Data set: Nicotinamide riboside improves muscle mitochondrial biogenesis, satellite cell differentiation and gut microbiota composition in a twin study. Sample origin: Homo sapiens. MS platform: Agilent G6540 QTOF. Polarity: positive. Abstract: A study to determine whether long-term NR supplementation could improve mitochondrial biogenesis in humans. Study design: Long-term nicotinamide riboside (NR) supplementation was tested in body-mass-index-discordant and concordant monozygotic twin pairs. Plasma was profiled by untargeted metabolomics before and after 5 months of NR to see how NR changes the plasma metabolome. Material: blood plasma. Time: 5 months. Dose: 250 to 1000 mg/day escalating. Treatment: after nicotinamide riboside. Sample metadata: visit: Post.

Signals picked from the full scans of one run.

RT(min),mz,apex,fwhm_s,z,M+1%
3.33,1466.297,1.0e3,6,1,63
3.33,401.264,1.0e3,9,-,-
3.33,1217.416,9.6e2,6,-,-
3.33,1005.512,8.5e2,6,1,96
3.33,922.553,7.6e2,6,-,-
3.33,1383.336,7.3e2,6,-,-
3.33,548.362,6.8e2,7,-,-
3.33,921.553,6.4e2,6,-,-
3.33,1341.360,6.1e2,5,1,128
3.33,1427.317,6.1e2,5,1,67
3.33,1173.931,4.5e2,6,2,216
3.33,968.524,4.3e2,4,-,-
3.33,1555.243,3.8e2,6,1,132
3.34,503.332,1.6e3,8,1,34
3.34,1298.374,1.3e3,6,1,56
3.34,445.291,1.3e3,7,-,-
3.34,376.804,8.1e2,7,-,-
3.34,635.410,8.0e2,8,-,-
3.34,1550.257,6.7e2,6,1,82
3.34,126.921,5.6e2,5,-,-
3.34,592.387,5.2e2,4,-,-
3.34,170.058,5.1e2,4,-,-
3.35,1130.454,2.1e3,7,-,-
3.35,1300.374,2.0e3,7,1,37
3.35,1050.493,1.2e3,6,-,-
3.35,473.322,1.1e3,9,-,-
3.35,517.346,9.3e2,8,1,53
3.35,965.531,8.8e2,6,-,-
3.35,1257.393,8.6e2,5,-,-
3.35,1510.279,6.7e2,5,-,-
3.35,1173.433,6.7e2,3,-,-
3.35,679.434,6.1e2,6,-,-
3.35,1595.234,5.8e2,5,-,-
3.35,605.401,5.3e2,5,-,-
3.35,1088.476,4.6e2,6,-,-
3.35,1131.957,4.1e2,4,-,-
3.35,1136.454,3.7e2,6,-,-
3.36,547.358,1.5e3,6,-,-
3.36,1554.255,1.0e3,6,-,-
3.36,714.647,9.3e2,6,-,-
3.36,1344.350,4.7e2,4,-,-
3.36,1007.509,4.3e2,6,-,-
3.36,1471.298,4.1e2,6,-,-
3.36,1304.371,3.9e2,5,-,-
3.37,489.317,1.1e3,8,1,39
3.37,291.850,9.8e2,7,-,-
3.37,533.342,8.5e2,9,-,-
3.37,422.299,5.1e2,5,-,-
3.38,371.255,2.0e3,9,-,-
3.38,196.072,1.8e3,3,-,-
3.38,591.383,1.0e3,9,-,-
3.38,577.368,7.3e2,8,-,-
3.39,385.271,1.2e3,10,-,-
3.39,575.489,8.2e2,9,-,-
3.39,357.238,7.1e2,9,-,-
3.39,143.118,6.9e2,4,-,-
3.39,213.197,4.7e2,5,-,-
3.40,540.445,8.2e2,9,-,-
3.40,233.078,7.3e2,7,-,-
3.40,621.393,4.0e2,4,-,-
3.40,351.327,3.9e2,4,-,-
3.41,861.566,1.3e3,3,-,-
3.41,880.498,1.3e3,3,-,-
3.41,901.430,1.2e3,3,-,-
3.41,878.501,1.1e3,2,-,-
3.41,899.432,9.1e2,2,-,-
3.41,966.213,9.1e2,3,-,-
3.41,968.215,8.8e2,3,-,-
3.41,922.354,8.0e2,4,-,-
3.41,945.287,8.0e2,2,-,-
3.41,363.310,5.3e2,4,-,-
3.41,949.274,4.9e2,4,-,-
3.41,962.213,4.8e2,4,-,-
3.41,1307.797,3.7e2,2,-,-
3.42,1006.077,2.0e3,3,-,-
3.42,840.639,1.5e3,2,-,-
3.42,1004.082,1.5e3,2,-,-
3.42,166.086,1.4e3,2,-,-
3.42,151.095,1.3e3,4,-,-
3.42,1012.067,1.3e3,4,-,-
3.42,815.716,1.2e3,2,-,-
3.42,882.498,1.2e3,2,-,-
3.42,284.294,1.1e3,4,-,-
3.42,784.280,1.0e3,3,-,-
3.42,782.281,1.0e3,3,-,-
3.42,863.566,1.0e3,2,-,-
3.42,558.485,1.0e3,6,-,-
3.42,796.782,9.3e2,2,-,-
3.42,987.139,9.1e2,4,-,-
3.42,710.347,8.9e2,4,-,-
3.42,636.415,8.4e2,6,-,-
3.42,924.354,8.2e2,4,-,-
3.42,989.141,8.2e2,4,-,-
3.42,638.411,7.9e2,4,-,-
3.42,983.149,7.7e2,3,-,-
3.42,920.365,7.5e2,2,-,-
3.42,884.494,7.4e2,2,-,-
3.42,941.293,6.3e2,4,-,-
3.42,788.278,6.1e2,3,-,-
3.42,1014.068,6.1e2,4,-,-
3.42,858.206,4.9e2,2,-,-
3.42,860.209,4.7e2,2,-,-
3.42,1233.861,4.5e2,2,-,-
3.43,484.555,1.7e3,5,-,-
3.43,486.553,1.7e3,11,-,-
3.43,264.755,1.5e3,15,-,-
3.43,410.623,1.5e3,12,-,-
3.43,634.418,1.2e3,3,-,-
3.43,708.349,9.1e2,3,-,-
3.43,488.549,8.8e2,15,-,-
3.43,964.215,8.1e2,3,-,-
3.43,414.617,8.1e2,5,-,-
3.43,632.420,7.1e2,5,-,-
3.43,482.557,6.5e2,4,-,-
3.43,712.344,6.4e2,4,-,-
3.43,926.353,6.1e2,5,-,-
3.43,706.352,5.6e2,4,-,-
3.43,333.297,4.9e2,4,-,-
3.43,237.231,4.8e2,6,-,-
3.43,490.546,4.7e2,4,-,-
3.43,905.424,4.6e2,7,-,-
3.43,425.365,4.5e2,4,-,-
3.43,556.487,4.1e2,12,-,-
3.44,560.484,1.6e3,4,-,-
3.44,412.620,1.3e3,11,-,-
3.44,408.624,9.1e2,5,-,-
3.44,990.108,4.3e2,3,-,-
3.44,111.091,4.1e2,6,-,-
3.45,562.483,1.1e3,10,-,-
3.45,564.479,5.5e2,5,-,-
3.50,340.685,1.1e3,12,-,-
3.52,322.712,5.2e2,9,-,-
3.52,542.511,4.3e2,11,-,-
3.53,923.015,7.0e2,6,-,-
3.53,425.369,6.2e2,8,-,-
3.53,227.031,5.8e2,6,-,-
3.53,260.041,5.0e2,3,-,-
3.53,712.349,4.8e2,4,-,-
3.53,337.325,4.1e2,9,-,-
3.53,987.145,3.9e2,3,-,-
3.54,225.034,1.3e3,7,-,-
3.54,116.891,1.3e3,9,-,-
3.54,184.047,9.4e2,4,-,-
3.54,337.329,6.8e2,6,-,-
3.54,219.068,6.5e2,6,-,-
3.54,266.753,5.9e2,4,-,-
3.54,1004.079,4.9e2,4,-,-
3.54,367.377,4.2e2,4,-,-
3.55,376.298,1.6e3,7,-,-
3.55,146.081,1.5e3,6,-,-
3.55,320.716,1.1e3,14,-,-
3.55,496.339,1.1e3,15,-,-
3.55,189.058,9.7e2,13,-,-
3.55,205.126,9.5e2,9,-,-
3.55,312.153,9.2e2,4,-,-
3.55,190.823,8.3e2,13,-,-
3.55,990.099,7.4e2,7,-,-
3.55,758.569,6.7e2,8,-,-
3.55,266.105,6.6e2,10,-,-
3.55,594.158,6.1e2,5,-,-
3.55,425.366,5.8e2,9,-,-
3.55,547.399,5.7e2,8,-,-
3.55,271.972,5.4e2,3,-,-
3.55,324.711,4.9e2,12,-,-
3.55,334.308,4.7e2,18,-,-
3.55,137.071,4.6e2,4,-,-
3.55,506.214,4.4e2,7,-,-
3.55,694.372,4.3e2,4,-,-
3.56,337.142,1.7e3,11,1,28
3.56,336.324,1.4e3,8,-,-
3.56,283.007,1.4e3,5,-,-
3.56,312.157,1.1e3,16,-,-
3.56,366.373,1.0e3,9,-,-
3.56,269.976,9.4e2,3,-,-
3.56,992.106,7.2e2,7,-,-
3.56,520.340,6.9e2,5,-,-
3.56,472.576,6.9e2,9,-,-
3.56,260.070,6.3e2,5,-,-
3.56,435.179,5.9e2,7,-,-
3.56,170.853,5.9e2,12,-,-
3.56,994.096,5.9e2,7,-,-
3.56,760.579,5.7e2,12,-,-
3.56,297.242,5.4e2,9,-,-
3.56,322.961,5.4e2,4,-,-
3.56,541.451,4.9e2,17,-,-
3.56,996.091,4.4e2,7,-,-
3.56,392.650,4.4e2,5,-,-
3.56,119.088,4.1e2,9,-,-
3.56,310.134,4.0e2,5,-,-
3.56,466.581,3.9e2,9,-,-
3.56,261.081,3.9e2,4,-,-
3.57,285.006,1.4e3,4,-,-
3.57,212.144,1.3e3,11,-,-
3.57,114.065,7.8e2,10,-,-
3.57,544.510,7.3e2,10,-,-
3.57,470.578,7.3e2,13,-,-
3.57,364.143,6.7e2,17,-,-
3.57,275.734,6.1e2,7,-,-
3.57,1010.069,6.0e2,4,-,-
3.57,290.905,4.9e2,7,-,-
